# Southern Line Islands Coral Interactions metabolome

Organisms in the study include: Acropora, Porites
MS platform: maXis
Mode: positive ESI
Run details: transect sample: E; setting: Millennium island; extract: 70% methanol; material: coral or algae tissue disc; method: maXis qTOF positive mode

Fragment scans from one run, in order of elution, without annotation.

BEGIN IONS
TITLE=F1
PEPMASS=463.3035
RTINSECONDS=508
463.299 999
461.351 194
461.259 203
443.357 144
404.293 156
401.292 180
351.176 649
347.297 130
333.166 217
321.090 128
313.207 158
295.018 128
273.177 123
250.145 172
232.138 170
210.193 120
163.156 149
111.042 132
END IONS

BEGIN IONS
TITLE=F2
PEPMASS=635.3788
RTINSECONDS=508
635.376 999
633.478 147
633.411 251
632.413 291
576.376 130
575.357 207
523.252 107
515.339 111
490.340 109
463.230 119
331.215 128
313.206 111
290.194 105
269.096 126
252.086 144
251.108 102
203.126 98
101.073 107
END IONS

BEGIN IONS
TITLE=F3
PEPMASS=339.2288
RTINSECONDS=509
324.333 793
323.237 363
321.200 355
315.205 363
313.203 660
306.301 396
295.192 999
265.105 347
224.090 347
223.102 380
219.101 355
203.143 429
195.888 413
145.094 371
120.925 429
116.105 446
109.100 380
107.089 471
END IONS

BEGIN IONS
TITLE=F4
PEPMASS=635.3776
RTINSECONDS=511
635.374 999
633.400 442
632.458 330
632.405 697
576.391 438
575.352 398
573.382 267
523.270 227
515.327 227
419.332 227
377.765 231
351.283 223
325.168 247
251.187 310
250.181 318
249.107 307
221.175 307
220.162 227
END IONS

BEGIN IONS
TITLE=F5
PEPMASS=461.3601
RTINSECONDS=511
459.347 442
403.278 323
317.139 255
308.060 245
287.157 250
278.141 338
256.163 239
250.142 999
232.131 463
231.094 234
223.084 270
198.994 234
195.094 250
187.107 245
165.078 250
149.100 401
145.101 245
130.959 276
END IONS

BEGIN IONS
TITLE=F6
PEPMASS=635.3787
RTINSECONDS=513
633.414 586
632.444 679
580.274 399
576.394 513
575.350 999
571.311 440
374.183 340
362.306 459
353.289 340
334.164 340
286.306 393
256.144 353
253.092 333
235.127 526
227.124 366
226.947 433
192.241 326
109.023 326
END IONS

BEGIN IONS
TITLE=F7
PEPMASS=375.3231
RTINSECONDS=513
375.320 999
373.223 478
353.192 456
322.235 663
317.203 456
303.106 532
213.065 467
196.057 565
191.136 510
187.094 608
178.146 500
159.116 532
159.033 510
157.109 652
133.104 597
131.086 532
122.020 478
108.086 510
END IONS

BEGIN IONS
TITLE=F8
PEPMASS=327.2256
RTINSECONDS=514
310.290 260
285.305 260
284.289 999
266.280 199
258.110 224
254.144 209
225.113 199
214.211 219
203.027 214
182.099 209
158.149 214
149.130 194
149.023 189
137.099 199
111.115 199
109.100 219
107.087 214
68.943 331
END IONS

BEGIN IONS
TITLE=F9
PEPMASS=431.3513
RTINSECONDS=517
431.352 990
429.333 999
413.227 412
384.288 422
375.329 431
369.318 449
329.280 394
320.188 541
319.190 412
247.090 477
238.057 532
217.114 477
216.803 403
183.103 403
158.960 422
154.939 385
135.116 486
109.104 394
END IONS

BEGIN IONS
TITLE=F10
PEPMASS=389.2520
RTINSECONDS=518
389.250 999
387.284 216
387.218 220
315.197 186
309.211 203
287.151 195
248.142 224
246.065 203
200.069 262
196.066 199
195.103 190
180.147 186
178.024 186
177.091 288
167.038 195
155.102 216
154.060 182
153.091 212
END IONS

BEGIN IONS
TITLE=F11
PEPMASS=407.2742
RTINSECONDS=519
407.270 725
405.265 592
371.267 504
353.278 451
353.222 460
347.259 690
345.185 557
321.202 645
296.166 495
295.145 999
236.148 416
224.209 486
199.008 583
193.078 469
147.112 513
121.103 513
111.098 460
107.087 566
END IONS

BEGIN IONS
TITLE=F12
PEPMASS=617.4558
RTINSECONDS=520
617.453 999
615.739 131
615.446 147
615.363 169
590.412 133
538.020 158
514.287 136
501.379 150
501.245 144
467.314 155
375.251 163
314.264 131
257.170 142
251.088 310
235.130 177
224.976 169
183.062 144
177.085 133
END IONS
